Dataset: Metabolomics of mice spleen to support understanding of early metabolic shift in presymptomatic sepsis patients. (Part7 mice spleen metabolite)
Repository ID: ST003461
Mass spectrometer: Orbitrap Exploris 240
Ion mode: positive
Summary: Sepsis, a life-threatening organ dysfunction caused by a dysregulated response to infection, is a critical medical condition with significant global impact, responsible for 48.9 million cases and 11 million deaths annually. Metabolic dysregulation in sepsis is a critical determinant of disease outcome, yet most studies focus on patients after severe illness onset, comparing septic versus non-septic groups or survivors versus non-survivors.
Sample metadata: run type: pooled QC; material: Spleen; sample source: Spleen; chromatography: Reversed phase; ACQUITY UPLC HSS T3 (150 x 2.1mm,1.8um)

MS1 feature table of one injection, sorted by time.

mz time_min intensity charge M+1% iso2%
225.121 6.13 7.0e5 - - -
375.214 6.13 6.5e5 - - -
892.317 6.13 5.9e5 - - -
313.187 6.13 5.8e5 - - -
743.933 6.13 5.4e5 - - -
892.919 6.13 5.1e5 - - -
545.623 6.13 4.6e5 - - -
625.366 6.13 4.6e5 - - -
902.518 6.13 3.8e5 - - -
376.187 6.13 3.7e5 - - -
502.288 6.13 3.6e5 - - -
276.134 6.14 1.9e6 - - -
310.140 6.14 1.2e6 - - -
185.071 6.14 1.2e6 - - -
132.102 6.14 1.1e6 - - -
87.100 6.14 9.2e5 - - -
419.242 6.14 4.4e5 - - -
357.213 6.14 4.2e5 - - -
69.070 6.14 4.1e5 - - -
515.330 6.14 4.1e5 - - -
551.804 6.14 3.7e5 2 67 -
700.328 6.14 3.6e5 - - -
579.275 6.15 2.5e6 1 27 -
159.065 6.15 2.3e6 1 9 -
284.101 6.15 1.8e6 - - -
640.839 6.15 1.2e6 2 65 -
159.092 6.15 8.3e5 - - -
247.129 6.15 7.7e5 - - -
283.176 6.15 7.3e5 - - -
414.236 6.15 7.0e5 3 62 -
707.737 6.15 6.5e5 - - -
602.333 6.15 6.2e5 - - -
507.244 6.15 5.3e5 - - -
463.746 6.15 4.6e5 2 85 -
685.117 6.15 4.4e5 - - -
314.181 6.15 4.3e5 - - -
171.113 6.15 3.5e5 - - -
415.303 6.15 3.4e5 - - -
288.192 6.15 3.2e5 - - -
433.302 6.15 3.2e5 - - -
593.330 6.15 3.1e5 - - -
493.306 6.15 3.0e5 - - -
586.262 6.15 2.8e5 - - -
295.165 6.16 2.5e6 - - -
374.169 6.16 2.5e6 1 19 -
773.762 6.16 2.1e6 3 125 -
461.333 6.16 1.6e6 1 20 -
492.281 6.16 1.2e6 - - -
441.228 6.16 1.1e6 - - -
227.079 6.16 9.8e5 - - -
72.081 6.16 7.6e5 - - -
580.335 6.16 7.6e5 - - -
130.086 6.16 7.4e5 - - -
331.197 6.16 7.1e5 - - -
307.708 6.16 6.5e5 - - -
483.315 6.16 6.4e5 - - -
459.318 6.16 5.9e5 - - -
614.866 6.16 5.7e5 - - -
916.730 6.16 5.4e5 - - -
916.530 6.16 5.0e5 - - -
305.022 6.16 4.6e5 - - -
490.305 6.16 4.1e5 - - -
762.081 6.16 3.7e5 - - -
917.129 6.16 3.5e5 - - -
661.337 6.16 3.5e5 - - -
401.239 6.16 3.2e5 - - -
405.251 6.16 2.7e5 - - -
566.317 6.17 2.5e6 2 99 -
253.152 6.17 1.6e6 - - -
580.823 6.17 1.6e6 - - -
580.573 6.17 1.3e6 2 92 -
421.285 6.17 1.1e6 - - -
567.069 6.17 9.1e5 - - -
759.426 6.17 8.7e5 3 98 -
373.245 6.17 8.4e5 - - -
357.729 6.17 7.9e5 - - -
368.229 6.17 7.3e5 - - -
717.074 6.17 6.2e5 - - -
916.930 6.17 5.7e5 - - -
477.329 6.17 5.5e5 - - -
671.352 6.17 4.6e5 - - -
778.432 6.17 3.5e5 - - -
192.069 6.18 2.2e6 - - -
426.235 6.18 2.0e6 2 38 -
324.155 6.18 1.6e6 - - -
144.066 6.18 1.6e6 - - -
358.198 6.18 1.0e6 - - -
392.714 6.18 9.9e5 2 41 -
570.072 6.18 9.7e5 - - -
498.242 6.18 9.1e5 2 43 -
455.240 6.18 8.9e5 - - -
174.058 6.18 8.8e5 - - -
117.055 6.18 8.8e5 - - -
290.171 6.18 7.5e5 - - -
214.051 6.18 7.2e5 - - -
528.245 6.18 6.8e5 - - -
312.153 6.18 6.3e5 - - -
150.058 6.18 6.3e5 - - -
906.494 6.18 5.8e5 3 166 -
269.147 6.18 5.6e5 - - -
584.077 6.18 5.2e5 - - -
507.267 6.18 5.2e5 2 47 -
104.053 6.18 4.9e5 - - -
680.626 6.18 4.9e5 - - -
710.098 6.18 4.5e5 3 123 -
134.081 6.18 3.9e5 - - -
326.207 6.18 3.8e5 - - -
456.743 6.18 3.5e5 2 66 -
201.123 6.18 2.9e5 - - -
209.138 6.18 2.9e5 - - -
259.105 6.19 2.4e6 1 13 -
446.232 6.19 2.0e6 2 50 -
473.240 6.19 1.4e6 - - -
648.025 6.19 9.7e5 3 110 -
414.214 6.19 8.4e5 1 30 -
185.128 6.19 7.4e5 - - -
680.370 6.19 6.4e5 - - -
120.081 6.19 6.3e5 - - -
525.232 6.19 5.9e5 - - -
468.269 6.19 5.8e5 - - -
496.289 6.19 4.8e5 - - -
529.287 6.19 3.5e5 - - -
444.318 6.19 2.7e5 - - -
316.127 6.20 1.6e6 - - -
401.203 6.20 1.6e6 - - -
649.346 6.20 1.4e6 3 108 -
450.234 6.20 7.7e5 - - -
249.123 6.20 7.5e5 - - -
973.515 6.20 7.4e5 2 86 -
374.721 6.20 6.1e5 2 52 -
260.160 6.20 5.2e5 - - -
523.323 6.20 4.6e5 - - -
282.142 6.20 4.3e5 - - -
74.060 6.20 3.6e5 - - -
692.917 6.20 3.5e5 - - -
367.058 6.20 3.5e5 - - -
147.115 6.20 3.5e5 - - -
265.122 6.21 2.7e6 - - -
379.877 6.21 1.7e6 3 90 -
599.390 6.21 1.6e6 1 32 -
243.134 6.21 1.4e6 - - -
296.158 6.21 1.3e6 - - -
261.144 6.21 1.1e6 - - -
752.454 6.21 1.1e6 2 77 -
168.099 6.21 8.9e5 - - -
472.324 6.21 8.4e5 - - -
402.234 6.21 8.3e5 - - -
431.706 6.21 7.5e5 - - -
580.303 6.21 6.4e5 - - -
572.312 6.21 6.2e5 - - -
394.197 6.21 6.1e5 - - -
300.700 6.21 5.8e5 - - -
704.822 6.21 5.6e5 2 64 -
387.296 6.21 5.5e5 - - -
424.217 6.21 5.1e5 - - -
817.440 6.21 4.4e5 3 133 -
499.324 6.21 4.0e5 - - -
613.333 6.21 3.9e5 - - -
501.972 6.23 2.3e6 3 75 -
534.290 6.23 1.7e6 3 93 -
800.932 6.23 1.6e6 2 91 -
304.187 6.23 8.9e5 - - -
308.197 6.23 8.6e5 - - -
326.169 6.23 4.9e5 - - -
562.291 6.23 4.2e5 - - -
215.139 6.23 3.6e5 - - -
763.082 6.24 1.3e6 3 118 -
572.813 6.24 1.3e6 - - -
507.724 6.24 1.0e6 2 54 -
572.563 6.24 8.6e5 2 82 -
792.404 6.24 5.6e5 - - -
398.239 6.24 4.8e5 - - -
463.724 6.24 4.8e5 - - -
389.240 6.24 4.5e5 - - -
867.099 6.24 4.3e5 - - -
669.805 6.24 3.4e5 - - -
553.822 6.25 2.2e6 - - -
553.572 6.25 2.0e6 2 73 -
500.356 6.25 1.9e6 - - -
485.772 6.25 1.1e6 2 43 -
278.197 6.25 8.1e5 - - -
555.387 6.25 7.7e5 - - -
332.218 6.25 7.5e5 - - -
554.324 6.25 7.3e5 - - -
745.422 6.25 6.8e5 - - -
725.663 6.25 5.2e5 - - -
866.896 6.25 3.9e5 - - -
722.412 6.25 3.7e5 - - -
745.755 6.25 3.3e5 - - -
261.127 6.26 2.3e6 - - -
314.208 6.26 1.0e6 - - -
625.788 6.26 1.0e6 - - -
343.198 6.26 9.3e5 - - -
607.078 6.26 8.0e5 - - -
650.363 6.26 8.0e5 3 72 -
239.137 6.26 7.6e5 - - -
391.197 6.26 7.5e5 - - -
641.756 6.26 7.0e5 2 79 -
525.555 6.26 5.5e5 - - -
606.827 6.26 5.5e5 2 81 -
